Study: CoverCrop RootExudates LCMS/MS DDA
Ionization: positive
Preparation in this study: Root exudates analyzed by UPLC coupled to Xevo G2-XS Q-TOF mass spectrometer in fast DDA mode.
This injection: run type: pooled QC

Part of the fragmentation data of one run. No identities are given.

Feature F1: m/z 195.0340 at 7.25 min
mz:
82.0621,83.0911,86.0200,91.0570,94.0384,96.0606,107.0204,107.0515,108.9714,108.9959,109.0362,110.0302,111.0479,119.0096,120.0221,121.0318,122.0365,123.0475,135.0440,137.0231,137.0582,150.0239,151.0368,151.0481,152.0456,153.0520,166.0841,180.0451
RelativeIntensity:
24,31,24,59,31,49,56,73,44,64,64,31,34,29,29,53,89,82,145,999,56,48,183,27,661,89,27,381

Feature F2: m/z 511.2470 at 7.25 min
mz:
79.0604,99.0437,149.0208,174.0381,184.1769,189.0228,207.0570,207.0638,229.0454,265.1047,269.2387,280.9694,310.2266,320.1179,351.1805,381.1343,393.2164,403.2053,403.2204,436.2953,449.2206,450.2261,461.3263,465.2209,474.6730,475.2271,481.0810,491.7466
RelativeIntensity:
208,232,585,237,174,260,265,208,999,408,191,197,272,526,243,226,231,230,395,283,283,324,417,197,260,220,550,312

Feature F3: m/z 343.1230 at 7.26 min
mz:
93.0714,95.0845,107.0554,139.0325,150.0477,151.0774,154.0816,163.0437,164.0807,169.1094,169.1535,180.0864,192.1446,206.1159,213.1346,216.1179,228.1736,240.2289,241.0839,251.0333,251.1837,261.0620,284.2273,285.0782,298.1319,301.1882,302.1723,325.2188
RelativeIntensity:
428,673,999,428,815,510,550,463,510,469,591,448,448,428,673,469,489,733,510,877,673,550,530,571,856,856,835,448

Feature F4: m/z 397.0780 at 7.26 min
mz:
85.0684,136.9257,142.0904,149.1412,179.0645,185.1159,190.0465,197.1304,197.2003,222.0412,232.0979,241.0682,241.2010,245.1180,253.1948,259.2423,265.8287,273.1169,273.1662,287.1970,310.1237,321.0889,337.1671,351.1874,356.1987,357.1648,357.1833,357.2105
RelativeIntensity:
159,108,234,117,126,108,126,145,486,112,173,117,112,122,126,122,117,173,154,122,178,112,187,117,192,891,278,999

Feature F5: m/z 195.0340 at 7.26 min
mz:
72.9415,81.0265,90.0380,93.0307,96.0612,98.0533,107.0134,108.0668,109.0276,113.9444,113.9610,113.9657,119.0099,119.0873,123.0479,137.0236,138.0264,151.0394,152.0468,152.0542,153.0500,165.0518,180.0395,180.0542,180.0963,180.1166,181.0449,181.0887
RelativeIntensity:
39,25,27,26,77,29,69,35,60,26,46,30,32,56,29,999,27,135,522,250,127,37,89,30,29,27,54,41

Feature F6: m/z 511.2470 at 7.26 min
mz:
97.1060,111.0800,114.0929,121.0293,149.0179,158.1213,171.0037,189.0569,207.0666,229.0460,265.0991,265.1125,293.2123,301.1056,305.0995,323.1538,323.1953,335.0255,337.1574,359.6988,403.2009,411.1618,413.1631,438.5304,463.1021,464.7596,471.1579,491.2589
RelativeIntensity:
133,129,117,160,281,223,160,121,319,999,444,577,168,117,324,242,129,125,141,133,250,129,129,289,164,152,141,582

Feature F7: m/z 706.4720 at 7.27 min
mz:
59.0535,117.0907,117.0978,155.0590,175.1344,177.1165,233.1788,265.1064,289.2028,291.2217,323.2148,361.1779,373.1527,407.3122,445.3411,449.2958,459.2234,473.2947,516.2423,557.2693,565.2740,597.8320,607.2691,661.0634,665.2191,667.0019,697.2629,697.8024
RelativeIntensity:
245,999,245,205,986,212,754,218,311,258,231,159,172,218,198,291,198,291,245,397,225,165,318,238,165,245,443,165

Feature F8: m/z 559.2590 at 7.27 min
mz:
126.0602,216.1895,233.1753,257.1521,257.1642,265.1270,302.0787,305.1865,307.1350,314.2099,316.1483,333.7568,359.2710,373.1085,389.0591,390.1831,390.2744,398.1904,403.1107,434.3248,442.1906,448.2623,473.3098,498.3334,531.2762,531.2894,531.8087,551.8069
RelativeIntensity:
526,578,754,473,561,719,473,543,526,473,719,701,508,736,473,701,719,491,473,614,631,561,491,578,999,938,491,771

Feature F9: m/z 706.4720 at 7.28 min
mz:
117.0890,133.0973,137.0612,175.1329,175.1720,221.1216,233.1699,283.1716,305.0839,324.9601,341.2413,349.2653,350.2657,360.0066,398.2827,415.1357,443.1060,508.2823,551.4539,586.0412,622.2332,632.1948,638.4255,652.7714,661.1557,676.2127,678.0264,689.4794
RelativeIntensity:
256,109,105,999,105,88,159,145,224,140,210,161,98,126,144,88,337,179,144,165,98,91,88,105,207,133,91,358

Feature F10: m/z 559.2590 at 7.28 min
mz:
190.1307,245.1233,254.0558,263.0157,265.1023,269.0345,277.1452,281.1812,311.2351,327.1547,336.1782,364.0899,371.1140,385.1019,390.8338,405.4199,419.1559,437.3634,452.2448,457.2117,472.1637,484.1215,487.2787,529.2418,531.3000,541.2460,542.2171
RelativeIntensity:
632,872,392,354,582,316,354,948,316,443,645,443,999,354,316,341,379,405,417,506,354,329,708,329,923,316,329

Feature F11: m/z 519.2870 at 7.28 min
mz:
89.0575,151.1564,197.0392,207.0730,213.0682,237.1197,238.2205,253.0703,263.0729,266.1534,295.1138,317.1449,323.1319,323.9839,329.1520,361.1238,363.2628,394.9993,409.0089,411.0348,413.1237,445.2146,447.2927,448.2982,461.1320,467.9377,478.2691,503.2912
RelativeIntensity:
62,168,166,124,53,94,92,60,60,51,104,62,104,66,51,164,64,58,134,53,70,60,999,264,55,111,66,60

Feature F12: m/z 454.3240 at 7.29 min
mz:
83.0518,173.0570,175.1291,183.0944,185.0872,191.1876,204.9845,226.2116,226.2208,244.2258,256.2671,315.1797,318.2491,336.2529,337.2550,349.2104,354.2629,366.9962,372.2713,372.2832,373.1357,373.1487,373.1862,373.2848,409.2245,419.2435,436.3481,454.3220
RelativeIntensity:
144,144,140,174,136,432,174,232,999,364,161,174,517,750,247,237,428,165,626,296,163,231,314,195,178,246,403,266
